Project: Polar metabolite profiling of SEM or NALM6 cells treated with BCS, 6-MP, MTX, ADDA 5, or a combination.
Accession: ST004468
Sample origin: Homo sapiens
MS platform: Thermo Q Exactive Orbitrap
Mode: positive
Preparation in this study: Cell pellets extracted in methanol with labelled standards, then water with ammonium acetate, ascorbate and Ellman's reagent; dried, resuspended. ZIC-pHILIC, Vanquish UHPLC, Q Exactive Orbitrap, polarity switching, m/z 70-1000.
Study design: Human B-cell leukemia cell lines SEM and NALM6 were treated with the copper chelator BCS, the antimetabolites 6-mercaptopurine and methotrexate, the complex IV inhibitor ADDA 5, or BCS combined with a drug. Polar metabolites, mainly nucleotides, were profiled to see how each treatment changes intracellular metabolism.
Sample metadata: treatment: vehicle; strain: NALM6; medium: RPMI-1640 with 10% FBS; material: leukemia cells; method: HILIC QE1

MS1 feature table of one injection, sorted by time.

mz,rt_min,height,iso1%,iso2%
164.092,5.03,1.1e5,-,-
796.619,5.03,1.1e5,-,-
217.082,5.06,5.6e5,-,-
219.056,5.06,2.8e5,-,-
89.071,5.06,1.6e5,-,-
190.071,5.08,4.4e5,-,-
228.097,5.08,2.2e5,-,-
239.138,5.08,2.0e5,-,-
191.066,5.08,1.3e5,-,-
109.063,5.11,6.8e5,-,-
86.060,5.11,6.3e5,-,-
251.095,5.11,4.2e5,-,-
151.061,5.11,4.1e5,-,-
104.053,5.11,3.3e5,-,-
124.039,5.11,2.2e5,-,-
270.315,5.11,1.8e5,-,-
356.167,5.11,1.8e5,-,-
137.045,5.11,1.8e5,-,-
228.232,5.11,1.2e5,-,-
355.113,5.11,1.2e5,-,-
101.071,5.14,7.4e5,-,-
72.068,5.14,5.2e5,-,-
138.066,5.14,4.5e5,-,-
172.067,5.14,4.2e5,-,-
124.124,5.14,3.5e5,-,-
99.055,5.14,2.9e5,-,-
152.054,5.14,2.9e5,-,-
166.053,5.14,2.0e5,-,-
117.066,5.14,1.5e5,-,-
150.102,5.14,1.4e5,-,-
107.065,5.14,1.3e5,-,-
173.055,5.16,8.6e5,-,-
140.082,5.16,6.7e5,-,-
82.052,5.16,5.2e5,-,-
440.943,5.16,3.4e5,-,-
85.076,5.16,2.9e5,-,-
178.050,5.16,2.9e5,-,-
163.097,5.16,2.5e5,-,-
338.157,5.16,2.1e5,-,-
152.034,5.16,2.1e5,-,-
124.096,5.16,2.0e5,-,-
140.044,5.16,2.0e5,-,-
272.075,5.16,2.0e5,-,-
156.077,5.16,1.9e5,-,-
120.044,5.16,1.6e5,-,-
237.086,5.16,1.4e5,-,-
203.092,5.16,1.2e5,-,-
312.126,5.16,9.8e4,-,-
158.068,5.19,6.5e5,-,-
155.068,5.19,6.4e5,-,-
366.075,5.19,4.9e5,21,-
130.061,5.19,3.3e5,-,-
172.108,5.19,2.0e5,-,-
216.096,5.19,1.7e5,-,-
198.104,5.19,1.6e5,-,-
146.060,5.19,1.5e5,-,-
118.065,5.19,1.5e5,-,-
195.037,5.19,1.3e5,-,-
276.195,5.19,1.2e5,-,-
253.079,5.22,2.5e5,-,-
131.081,5.22,2.3e5,-,-
205.107,5.22,1.5e5,-,-
221.091,5.24,1.9e5,-,-
202.082,5.24,1.1e5,-,-
160.060,5.27,4.2e5,-,-
216.078,5.27,3.0e5,-,-
428.384,5.27,2.4e5,-,-
122.060,5.27,1.9e5,-,-
320.060,5.27,1.9e5,-,-
201.050,5.27,1.8e5,-,-
330.336,5.27,1.4e5,-,-
213.123,5.27,1.1e5,-,-
194.044,5.27,1.0e5,-,-
124.093,5.30,7.7e5,-,-
139.074,5.30,5.5e5,-,-
237.196,5.30,4.7e5,-,-
444.379,5.30,3.8e5,-,-
124.050,5.30,3.6e5,-,-
341.047,5.30,2.7e5,-,-
412.389,5.30,1.8e5,-,-
548.228,5.30,1.7e5,-,-
375.103,5.30,1.5e5,-,-
202.180,5.30,1.4e5,-,-
152.070,5.30,1.3e5,-,-
109.052,5.30,1.2e5,-,-
240.097,5.30,1.1e5,-,-
301.089,5.30,1.1e5,-,-
164.081,5.30,1.0e5,-,-
150.026,5.30,9.6e4,-,-
305.141,5.30,9.0e4,-,-
113.023,5.32,3.9e5,-,-
216.097,5.32,2.7e5,-,-
242.082,5.32,2.7e5,-,-
154.097,5.32,2.5e5,-,-
158.117,5.32,2.4e5,-,-
296.123,5.32,1.3e5,-,-
290.240,5.32,1.2e5,-,-
362.107,5.32,9.6e4,-,-
484.253,5.32,9.4e4,-,-
273.107,5.35,2.6e5,-,-
357.092,5.35,1.0e5,-,-
237.163,5.35,9.7e4,-,-
268.092,5.38,8.8e4,-,-
203.139,5.40,2.8e5,-,-
324.243,5.40,2.3e5,-,-
231.108,5.40,1.6e5,-,-
135.080,5.40,1.4e5,-,-
374.119,5.40,9.2e4,-,-
397.202,5.40,7.6e4,-,-
836.914,5.43,5.2e5,40,36
438.124,5.43,2.6e5,-,-
358.227,5.43,2.3e5,-,-
138.076,5.43,2.2e5,-,-
292.113,5.43,1.9e5,-,-
852.888,5.43,1.9e5,-,-
282.132,5.43,1.1e5,-,-
343.147,5.43,1.1e5,-,-
147.080,5.43,1.0e5,-,-
327.082,5.43,9.9e4,-,-
433.330,5.43,9.7e4,-,-
258.108,5.43,8.8e4,-,-
176.091,5.46,9.5e5,-,-
143.081,5.46,7.6e5,-,-
119.081,5.46,5.3e5,-,-
274.103,5.46,2.2e5,-,-
305.134,5.46,2.0e5,-,-
286.248,5.46,1.4e5,-,-
214.081,5.46,1.4e5,-,-
320.069,5.46,9.9e4,-,-
329.134,5.48,1.5e5,-,-
507.259,5.51,9.3e4,-,-
185.044,5.54,1.1e5,-,-
150.127,5.54,9.5e4,-,-
147.091,5.54,9.5e4,-,-
242.113,5.54,9.4e4,-,-
280.101,5.54,8.9e4,-,-
275.073,5.56,1.5e5,-,-
336.064,5.56,1.2e5,-,-
255.097,5.56,1.2e5,-,-
225.086,5.59,7.5e5,15,-
189.087,5.59,5.6e5,-,-
72.044,5.59,2.8e5,-,-
129.102,5.59,2.4e5,-,-
107.060,5.59,1.6e5,-,-
260.124,5.59,1.5e5,-,-
268.129,5.59,1.2e5,-,-
188.091,5.59,1.0e5,-,-
258.080,5.59,9.9e4,-,-
316.102,5.59,7.7e4,-,-
123.055,5.62,5.2e5,-,-
249.108,5.62,5.2e5,-,-
304.113,5.62,1.9e5,-,-
136.021,5.62,1.7e5,-,-
148.097,5.62,1.1e5,-,-
192.050,5.64,9.0e5,-,-
233.065,5.64,2.8e5,-,-
124.076,5.64,2.5e5,-,-
205.191,5.64,1.9e5,-,-
177.087,5.64,1.6e5,-,-
274.091,5.64,1.2e5,-,-
246.080,5.64,1.1e5,-,-
403.118,5.64,1.1e5,-,-
389.118,5.64,1.1e5,-,-
158.081,5.64,1.0e5,-,-
139.086,5.64,9.5e4,-,-
140.070,5.64,9.2e4,-,-
415.028,5.64,9.2e4,-,-
313.117,5.64,8.8e4,-,-
319.113,5.64,8.0e4,-,-
183.193,5.67,1.8e5,-,-
210.060,5.67,1.5e5,-,-
258.060,5.67,1.2e5,-,-
203.074,5.67,7.6e4,-,-
264.107,5.70,2.7e5,-,-
410.073,5.70,2.0e5,-,-
428.084,5.70,1.6e5,-,-
223.100,5.70,1.5e5,-,-
349.123,5.70,1.4e5,-,-
307.113,5.70,9.8e4,-,-
301.102,5.70,9.6e4,-,-
407.129,5.70,8.9e4,-,-
287.123,5.75,1.9e5,-,-
417.113,5.75,1.1e5,-,-
213.123,5.75,9.8e4,-,-
205.090,5.75,9.1e4,-,-
371.108,5.75,7.7e4,-,-
160.133,5.78,5.9e5,-,-
124.098,5.78,5.4e5,-,-
276.107,5.78,3.9e5,-,-
339.129,5.78,3.1e5,-,-
519.259,5.78,2.5e5,-,-
410.101,5.78,2.4e5,-,-
218.065,5.78,2.2e5,-,-
134.117,5.78,1.8e5,-,-
191.066,5.78,1.3e5,-,-
419.112,5.78,1.2e5,-,-
386.072,5.78,1.1e5,-,-
279.058,5.78,1.1e5,-,-
211.180,5.78,9.9e4,-,-
305.141,5.78,9.9e4,-,-
